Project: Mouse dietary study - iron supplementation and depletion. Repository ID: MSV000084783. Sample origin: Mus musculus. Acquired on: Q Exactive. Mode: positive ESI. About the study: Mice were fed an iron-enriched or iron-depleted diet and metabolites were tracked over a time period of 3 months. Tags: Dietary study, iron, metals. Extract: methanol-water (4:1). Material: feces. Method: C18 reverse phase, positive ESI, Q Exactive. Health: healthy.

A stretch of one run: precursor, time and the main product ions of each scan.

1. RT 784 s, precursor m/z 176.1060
(135.0793,100)
(134.0715,50)
(176.1058,38)
(94.0531,18)
(82.0532,5)
(93.0453,5)
(108.0686,4)
(153.0898,3)
(95.0609,3)

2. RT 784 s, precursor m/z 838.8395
(226.9516,100)
(158.9642,46)
(90.9772,32)
(362.9266,23)
(430.9142,19)
(294.9382,6)

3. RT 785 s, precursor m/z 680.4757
(495.2664,100)
(439.2038,58)
(607.3919,55)
(551.3294,52)
(663.4547,31)
(383.1411,30)
(327.0782,13)

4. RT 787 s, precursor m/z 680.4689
(495.2662,100)
(439.2040,58)
(607.3919,52)
(551.3295,52)
(663.4539,33)
(383.1413,30)
(327.0777,15)

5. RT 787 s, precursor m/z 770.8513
(226.9517,100)
(158.9642,48)
(90.9773,35)
(362.9267,21)
(430.9144,9)
(294.9387,6)

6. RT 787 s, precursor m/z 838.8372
(226.9517,100)
(158.9643,54)
(90.9773,31)
(362.9266,25)
(430.9145,19)
(294.9392,6)

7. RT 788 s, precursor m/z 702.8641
(226.9517,100)
(158.9643,52)
(90.9772,41)
(362.9264,20)
(430.9137,5)
(294.9387,5)

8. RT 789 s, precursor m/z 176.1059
(135.0793,100)
(134.0715,43)
(176.1058,41)
(94.0531,15)
(82.0532,5)
(108.0687,4)
(153.0898,4)
(93.0454,4)
(95.0609,3)

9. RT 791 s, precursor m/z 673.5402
(673.5386,100)
(487.4120,12)
(209.1156,12)
(91.9220,5)
(554.9984,2)
(423.1978,2)
(363.8265,2)
(119.1307,2)
(395.1208,2)
(90.9776,2)

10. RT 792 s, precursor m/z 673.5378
(673.5382,100)
(487.4142,14)
(209.1148,12)
(226.9522,4)
(158.9643,3)
(571.3111,2)
(462.4738,2)
(90.9772,2)
(623.5568,2)
(85.8913,2)
(150.8118,2)
(203.8934,2)
(136.1407,2)

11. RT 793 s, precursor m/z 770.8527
(226.9518,100)
(158.9643,50)
(90.9773,40)
(362.9266,23)
(430.9149,11)
(294.9392,6)

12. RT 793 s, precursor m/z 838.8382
(226.9518,100)
(158.9644,48)
(90.9773,29)
(362.9268,25)
(430.9143,17)
(294.9386,6)
